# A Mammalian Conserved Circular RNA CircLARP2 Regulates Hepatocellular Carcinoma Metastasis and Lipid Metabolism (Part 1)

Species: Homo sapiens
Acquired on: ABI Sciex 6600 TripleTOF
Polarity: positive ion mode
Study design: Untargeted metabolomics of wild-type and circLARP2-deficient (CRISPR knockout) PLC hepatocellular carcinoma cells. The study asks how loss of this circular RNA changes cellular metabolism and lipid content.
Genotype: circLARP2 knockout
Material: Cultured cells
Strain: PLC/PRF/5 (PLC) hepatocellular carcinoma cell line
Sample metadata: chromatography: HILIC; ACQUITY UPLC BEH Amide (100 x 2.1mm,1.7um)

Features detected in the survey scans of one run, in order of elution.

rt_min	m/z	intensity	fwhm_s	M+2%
8.83	428.037	2.9e3	22	-
8.83	782.801	2.9e3	4	-
8.83	405.005	2.4e3	6	-
8.83	113.106	2.4e3	2	-
8.84	298.187	5.6e3	19	-
8.84	781.158	4.4e3	2	-
8.84	158.090	3.4e3	6	-
8.84	780.610	2.8e3	3	-
8.84	428.256	2.7e3	5	-
8.84	246.185	2.6e3	4	-
8.84	349.246	2.4e3	2	-
8.85	781.065	6.9e3	5	-
8.85	858.767	6.4e3	5	-
8.85	858.870	5.7e3	7	-
8.85	715.979	5.3e3	6	-
8.85	1073.587	4.0e3	3	-
8.85	183.508	6.9e3	17	-
8.85	157.080	3.6e3	14	-
8.85	447.245	3.2e3	2	-
8.85	861.073	3.0e3	5	-
8.85	717.648	2.8e3	6	-
8.85	286.089	2.4e3	4	-
8.85	348.066	2.2e3	5	-
8.86	954.295	6.5e3	4	-
8.86	716.062	6.5e3	4	-
8.86	782.981	2.7e3	3	-
8.86	954.519	2.7e3	4	-
8.86	662.442	2.5e3	3	-
8.86	582.209	2.2e3	2	-
8.87	858.971	5.9e3	5	-
8.87	954.415	5.2e3	4	-
8.87	1073.339	4.9e3	7	-
8.87	660.899	4.5e3	4	-
8.87	1073.599	3.6e3	3	-
8.87	661.139	3.4e3	4	-
8.87	249.053	3.3e3	13	-
8.87	858.582	2.7e3	5	-
8.87	503.316	2.4e3	9	-
8.87	783.070	2.1e3	3	-
8.88	858.777	8.4e3	5	-
